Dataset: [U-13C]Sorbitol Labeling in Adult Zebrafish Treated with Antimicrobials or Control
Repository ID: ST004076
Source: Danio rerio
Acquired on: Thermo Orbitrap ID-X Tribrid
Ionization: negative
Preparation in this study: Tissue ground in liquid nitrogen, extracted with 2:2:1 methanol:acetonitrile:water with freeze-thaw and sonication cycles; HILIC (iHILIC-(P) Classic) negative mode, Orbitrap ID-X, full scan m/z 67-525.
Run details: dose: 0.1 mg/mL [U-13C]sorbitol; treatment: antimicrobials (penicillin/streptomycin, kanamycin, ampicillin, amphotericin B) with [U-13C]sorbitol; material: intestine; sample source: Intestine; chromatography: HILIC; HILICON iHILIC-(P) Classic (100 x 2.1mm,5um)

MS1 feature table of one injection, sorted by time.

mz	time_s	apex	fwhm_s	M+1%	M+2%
147.066	187	2.2e4	20	-	-
105.038	187	1.2e4	7	-	-
124.040	187	3.2e3	42	-	-
201.124	187	1.3e4	7	9	-
188.035	187	7.3e3	9	9	-
173.045	187	3.8e3	14	-	-
302.172	187	3.6e3	19	-	-
177.023	189	4.6e4	8	4	3
105.038	189	7.9e3	5	-	-
118.993	191	1.0e4	32	-	-
136.891	192	4.5e3	42	-	-
142.051	192	2.5e4	11	6	-
99.009	192	2.1e4	8	-	-
114.936	192	1.4e4	5	-	-
143.035	192	9.3e3	24	10	-
404.102	193	3.9e3	10	-	-
137.036	193	3.9e4	7	-	-
98.061	193	8.9e3	7	-	-
202.051	194	5.4e3	5	-	-
147.030	194	4.1e3	12	-	-
151.043	195	4.9e3	5	-	-
145.014	195	8.0e4	7	2	-
87.003	195	3.9e3	54	-	-
99.008	196	1.2e4	2	-	-
141.020	196	7.9e3	38	-	-
76.970	196	4.8e3	5	-	-
173.424	196	3.2e3	10	-	-
94.981	196	8.0e4	31	-	-
127.003	196	5.0e3	7	-	-
286.177	196	3.3e3	20	-	-
326.111	197	3.1e4	9	-	-
229.028	197	3.9e3	7	-	-
182.989	199	1.2e5	4	-	-
141.020	199	8.7e3	21	-	-
145.050	199	4.0e3	7	-	-
155.005	199	3.4e3	15	-	-
329.085	199	7.4e3	11	17	-
134.047	200	1.2e5	9	-	-
114.936	200	1.2e4	7	-	-
266.089	200	3.8e3	10	-	-
229.062	201	3.8e4	7	9	-
197.042	201	7.3e3	12	-	-
161.045	201	6.9e3	21	-	-
144.045	201	4.9e3	12	-	-
172.958	201	4.6e3	28	-	-
171.102	201	3.7e3	25	-	-
261.091	201	3.6e3	15	-	-
111.020	201	3.5e3	7	-	-
151.061	202	3.2e4	8	-	-
88.041	202	4.7e3	5	-	-
99.009	203	1.8e4	15	-	-
318.094	204	5.2e3	11	30	-
87.045	204	9.9e3	12	-	-
315.119	204	7.4e3	9	22	-
539.250	204	5.8e3	12	26	-
195.087	204	4.6e3	13	-	-
85.030	204	3.3e3	4	-	-
124.984	204	3.3e3	10	-	-
114.936	205	1.1e4	13	-	-
155.004	205	3.6e3	7	-	-
97.029	206	3.8e3	12	-	-
112.052	206	6.6e4	11	2	5
76.970	206	5.9e3	53	-	-
322.086	207	1.2e4	8	15	-
99.009	209	1.2e4	2	-	-
195.953	209	5.2e3	8	-	-
303.002	210	4.5e3	8	-	-
141.020	210	8.9e3	21	-	-
88.041	210	4.7e3	3	-	-
100.023	210	4.5e3	5	-	-
155.005	210	3.6e3	20	-	-
99.009	211	1.8e4	5	-	-
175.024	211	1.0e4	16	7	-
215.049	211	9.8e3	12	-	-
246.080	211	5.3e3	10	-	-
228.994	211	5.0e3	6	-	-
112.972	211	4.0e3	5	-	-
99.006	211	3.3e3	16	-	-
253.033	212	3.5e3	6	-	-
235.108	212	3.2e3	16	-	-
337.034	212	6.1e3	9	12	-
147.030	213	4.5e3	11	-	-
98.025	213	6.0e3	17	-	-
231.135	214	6.8e3	30	-	-
311.070	214	3.6e3	7	-	-
143.035	215	5.6e3	61	-	-
354.083	215	8.9e3	19	-	-
355.045	215	5.0e3	8	-	-
75.009	216	5.2e3	33	-	-
99.009	216	1.5e4	7	-	-
73.030	217	7.8e4	8	-	-
144.012	218	3.4e4	9	-	-
100.023	218	2.4e4	9	-	-
172.098	218	4.7e3	8	-	-
111.020	219	3.4e4	6	2	6
114.936	219	1.1e4	9	-	-
101.025	219	5.0e3	2	-	-
73.030	219	7.4e4	16	-	-
267.044	219	4.1e3	11	-	-
200.056	219	3.8e3	8	-	-
357.101	219	3.6e3	5	20	-
134.866	220	4.1e3	11	-	-
305.124	221	6.4e3	12	32	-
110.024	221	4.4e3	15	-	-
325.065	221	5.6e3	10	-	-
289.067	221	4.2e3	8	-	-
537.234	222	8.5e3	13	35	-
145.050	222	4.4e3	18	-	-
245.066	222	4.2e3	8	-	-
164.057	222	3.7e3	10	-	-
331.078	224	3.0e4	7	12	2
122.025	224	7.2e3	13	-	-
171.986	224	5.5e3	9	-	-
99.009	225	1.4e4	5	-	-
251.078	225	9.3e3	10	11	-
131.071	225	9.2e3	10	-	-
243.011	225	4.2e3	3	-	-
169.013	225	7.0e3	4	-	-
141.020	226	6.6e3	25	-	-
305.126	226	3.7e3	10	-	-
261.025	227	6.3e3	10	13	-
119.947	227	4.9e3	26	-	-
118.993	227	4.9e3	7	-	-
197.006	227	3.6e3	8	-	-
169.012	228	1.2e4	12	-	-
151.043	229	5.4e3	36	-	-
248.974	229	5.2e3	6	-	-
101.061	230	4.3e3	6	-	-
180.031	230	3.4e3	5	-	-
136.034	230	5.1e3	9	-	-
255.020	230	4.1e3	4	-	-
141.020	231	9.6e3	19	-	-
120.038	232	1.9e4	27	-	-
205.099	232	3.7e3	3	-	-
76.970	232	3.6e3	6	-	-
92.025	232	4.6e3	8	-	-
475.201	232	3.7e3	11	22	-
147.030	233	4.0e3	3	-	-
157.050	233	3.6e3	13	-	-
357.087	233	5.5e3	5	-	-
113.024	233	3.4e3	35	-	-
134.895	234	1.8e4	86	-	-
99.009	234	1.3e4	4	-	-
327.072	234	9.1e3	11	21	-
224.971	234	5.1e3	8	-	-
110.036	234	4.3e3	13	-	-
173.082	235	2.1e4	10	-	-
114.936	235	7.1e3	15	-	-
167.046	235	4.8e3	15	-	-
182.989	236	1.2e5	85	-	-
379.083	236	1.0e4	8	-	-
195.033	236	3.7e3	10	-	-
205.098	236	1.1e4	12	-	-
442.079	236	5.4e3	10	-	-
135.066	236	3.2e3	11	-	-
171.114	238	2.1e4	12	-	-
87.045	238	3.9e3	22	-	-
110.036	238	3.8e3	13	-	-
82.041	238	3.6e3	55	-	-
357.089	239	6.2e3	7	-	-
147.030	239	4.6e3	5	-	-
99.009	239	2.1e4	4	-	-
156.001	239	6.9e3	119	-	-
87.045	239	3.7e3	8	-	-
155.005	239	3.4e3	10	-	-
263.023	240	3.5e4	8	8	-
131.035	240	8.4e3	19	-	-
156.998	240	5.0e3	33	-	-
253.093	241	2.9e4	10	5	-
261.088	241	5.2e3	12	-	-
174.956	241	3.9e3	27	-	-
87.009	241	9.5e4	7	-	-
220.064	242	7.6e3	9	-	-
155.005	243	3.6e3	28	-	-
142.999	243	3.2e3	4	-	-
235.118	244	4.4e3	13	-	-
147.030	244	4.0e3	2	-	-
139.037	244	3.6e3	9	-	-
158.118	244	3.2e3	11	-	-
99.009	245	2.3e4	6	3	-
141.020	245	8.8e3	39	-	-
119.947	245	4.7e3	13	-	-
71.014	246	5.4e4	8	1	-
76.970	246	5.6e3	16	-	-
147.029	246	3.7e3	4	-	-
208.985	247	5.8e3	22	-	-
102.056	247	3.5e3	6	-	-
226.997	248	1.1e5	20	4	17
215.129	248	3.4e3	11	-	-
68.996	248	2.7e4	26	-	-
99.009	249	2.5e4	6	-	-
156.991	250	2.0e4	51	-	-
151.043	250	6.6e3	19	-	-
142.999	250	4.4e3	5	-	-
288.156	252	4.0e3	33	-	-
121.031	252	3.3e3	8	-	-
201.124	252	8.8e3	16	10	-
128.035	253	3.1e4	12	-	-
126.905	254	6.2e3	6	-	-
162.982	255	2.8e4	59	-	-
251.103	255	4.6e3	11	28	-
254.007	255	3.3e3	13	-	-
343.086	256	6.7e4	9	12	1
126.905	256	4.1e3	4	-	-
259.129	256	3.3e3	10	-	-
99.020	256	3.2e3	5	-	-
114.936	257	1.1e4	30	-	-
169.098	258	8.4e3	22	10	-
254.023	258	6.6e3	11	-	-
273.076	258	4.9e3	14	-	-
124.984	259	6.3e4	7	-	-
161.913	259	1.2e4	10	-	-
356.171	259	3.2e3	20	-	-
209.949	259	2.8e4	8	-	-
162.940	259	9.2e3	13	-	-
225.926	259	5.7e3	12	-	-
254.021	259	3.9e3	9	-	-
143.991	260	1.3e4	15	-	-
111.009	260	3.8e3	9	-	-
200.052	260	3.6e3	10	-	-
117.020	260	3.3e3	8	-	-
231.943	261	1.1e4	15	-	-
132.012	261	4.3e3	11	-	-
237.008	262	4.0e3	29	-	-
119.037	262	1.7e4	22	-	-
146.969	262	6.4e3	16	-	-
318.167	263	4.5e3	31	-	-
254.008	263	3.8e3	12	-	-
316.921	264	3.4e3	15	-	-
236.005	265	1.2e5	27	-	-
162.982	265	2.5e4	24	-	-
255.018	265	2.0e4	27	-	-
239.997	265	3.3e3	8	-	-
389.091	266	2.6e4	11	-	-
147.066	266	1.4e4	15	-	-
254.023	266	6.1e3	12	-	-
147.030	266	3.2e3	5	-	-
254.024	267	4.9e3	16	-	-
111.020	267	4.2e3	8	-	-
142.998	267	3.8e3	6	-	-
99.009	268	1.8e4	4	-	-
221.030	268	5.6e3	9	12	-
116.928	268	4.8e3	26	-	-
390.094	268	4.2e3	12	16	-
217.119	270	1.2e4	22	-	-
187.108	270	3.5e3	16	-	-
99.009	271	2.5e4	3	-	-
417.159	271	5.3e3	11	-	-
256.019	271	5.2e3	27	-	-
166.018	271	5.1e4	8	3	3
71.014	271	3.5e3	5	-	-
130.051	272	1.1e4	11	-	-
117.019	272	5.9e3	22	-	-
254.008	272	3.5e3	9	-	-
149.045	273	5.1e3	8	-	-
201.124	273	5.2e3	10	-	-
121.031	273	3.5e3	9	-	-
217.003	275	1.6e4	73	-	-
116.935	275	3.8e3	4	-	-
115.040	275	3.6e3	2	-	-
253.031	275	1.1e4	35	6	-
147.030	275	6.0e3	9	-	-
134.866	275	3.5e3	16	-	-
464.106	276	2.9e4	10	17	9
232.050	276	1.5e4	9	-	-
125.900	276	1.1e4	41	-	-
85.029	276	5.9e3	20	-	-
232.546	276	4.7e3	10	-	-
189.070	276	4.6e3	10	-	-
263.023	276	6.9e4	8	5	-
173.009	276	9.4e3	22	-	-
231.098	276	3.6e3	7	-	-
111.009	277	1.4e4	16	-	-
116.072	277	1.1e4	74	-	-
114.936	277	9.8e3	10	-	-
102.056	277	9.6e3	11	-	-
281.099	278	3.2e4	8	8	-
147.030	278	6.5e3	5	-	-
94.981	278	4.1e4	18	-	-
156.998	278	4.2e3	22	-	-
117.019	278	4.0e3	5	-	-
191.019	278	3.3e3	21	-	-
218.104	279	1.1e5	8	4	-
151.026	279	9.2e4	5	3	-
88.040	279	1.0e4	18	-	-
214.021	279	6.2e3	7	-	-
208.985	279	5.9e3	15	-	-
174.956	279	5.2e3	31	-	-
226.012	279	5.1e3	11	-	-
210.044	280	4.7e3	9	-	-
117.056	280	3.5e3	6	-	-
99.009	281	4.3e4	13	-	-
99.045	281	1.2e4	8	7	-
190.035	281	5.8e3	21	-	-
305.012	281	4.7e3	16	13	-
179.067	281	3.2e3	10	-	-
165.019	281	1.3e4	7	7	-
141.020	281	7.7e3	46	-	-
157.098	281	5.7e3	7	-	-
141.021	281	4.6e3	8	-	-
244.130	281	3.6e3	14	-	-
117.056	282	4.8e3	9	-	-
119.039	282	3.2e3	13	-	-
96.970	282	4.3e3	6	-	-
111.009	284	5.2e3	5	-	-
83.025	284	4.4e3	6	-	-
88.041	284	5.0e3	3	-	-
165.021	285	4.6e3	4	-	-
263.041	285	4.5e3	14	-	-
171.027	285	1.3e4	18	-	-
281.052	285	1.1e4	13	13	-
123.903	286	5.6e3	2	-	-
250.075	287	1.4e4	17	-	-
384.153	287	5.7e3	8	-	-
103.041	288	8.0e3	5	-	-
267.067	289	1.2e4	9	-	-
267.065	289	1.1e4	5	-	-
267.062	289	5.5e3	8	-	-
268.074	290	1.1e4	7	-	-
171.029	290	6.9e3	17	-	-
130.088	290	6.3e3	6	-	-
201.038	290	6.1e3	14	-	-
179.058	290	4.4e3	13	-	-
357.106	290	4.3e4	7	7	-
99.009	290	7.1e3	10	-	-
358.109	290	4.7e3	8	-	-
379.088	290	3.4e3	9	-	-
186.047	290	3.4e3	11	22	-
182.989	291	2.4e4	7	-	-
535.156	291	1.3e4	7	25	-
135.031	291	1.0e4	5	-	-
179.056	291	8.9e3	12	-	-
498.359	291	5.8e3	10	-	-
330.070	291	1.2e4	10	-	-
268.071	291	1.1e4	9	-	-
303.050	291	7.4e3	12	-	-
176.095	291	6.2e3	5	-	-
470.190	291	3.9e3	9	-	-
201.040	291	3.9e3	14	-	-
187.042	292	2.8e4	9	-	-
186.045	292	5.6e3	14	-	-
210.090	292	4.7e3	18	-	-
135.031	293	9.5e3	5	-	-
224.543	293	5.2e3	10	-	-
349.077	293	5.2e3	12	-	-
143.036	294	1.2e4	7	-	-
224.541	294	9.4e3	7	17	-
270.104	294	3.3e3	11	-	-
89.033	294	4.3e3	11	-	-
89.032	294	3.6e3	10	-	-
89.040	294	3.4e3	2	-	-
89.010	294	3.2e3	5	-	-
187.043	295	1.0e4	7	20	-
89.029	295	1.0e4	5	-	-
158.119	296	9.5e3	10	10	-
89.020	296	5.6e3	2	-	-
202.108	296	5.7e3	11	-	-
89.030	296	4.5e3	5	-	-
329.070	296	3.8e3	12	-	-
262.129	296	3.3e3	8	-	-
210.088	297	8.8e3	14	-	-
158.120	297	3.6e3	7	-	-
202.110	297	4.2e3	8	-	-
147.047	297	3.8e3	4	-	-
305.009	300	2.9e4	11	8	2
157.125	300	6.7e3	16	-	-
164.068	300	7.2e3	10	-	-
221.093	300	5.4e3	10	-	-
164.066	300	4.1e3	10	-	-
177.040	301	5.9e3	10	-	-
258.146	301	4.3e3	14	-	-
221.095	301	3.6e3	8	-	-
145.014	302	8.7e3	10	-	-
130.052	302	1.0e4	4	-	-
281.054	302	3.3e3	4	-	-
99.009	303	5.1e3	7	-	-
160.062	304	5.9e4	8	3	-
147.045	304	5.2e4	7	5	-
389.092	304	3.4e3	10	-	-
260.059	305	4.0e3	12	-	-
212.092	305	5.2e3	12	-	-
143.036	305	4.5e3	9	-	-
164.068	306	9.4e3	8	-	-
270.104	306	4.2e3	7	-	-
68.996	306	3.9e3	6	-	-
246.077	306	3.8e3	15	-	-
226.077	306	3.7e3	10	-	-
164.079	307	6.8e3	8	-	-
114.937	307	3.9e3	9	-	-
133.050	307	3.3e3	12	-	-
212.090	308	8.8e3	16	-	-
226.075	308	6.8e3	12	-	-
246.074	308	6.5e3	14	-	-
199.039	308	5.3e3	3	-	-
99.009	309	3.9e3	10	-	-
256.059	310	1.4e4	13	-	-
151.040	310	1.4e4	7	8	-
236.006	311	4.7e3	10	-	-
258.056	311	3.6e3	13	-	-
220.082	312	6.9e3	12	-	-
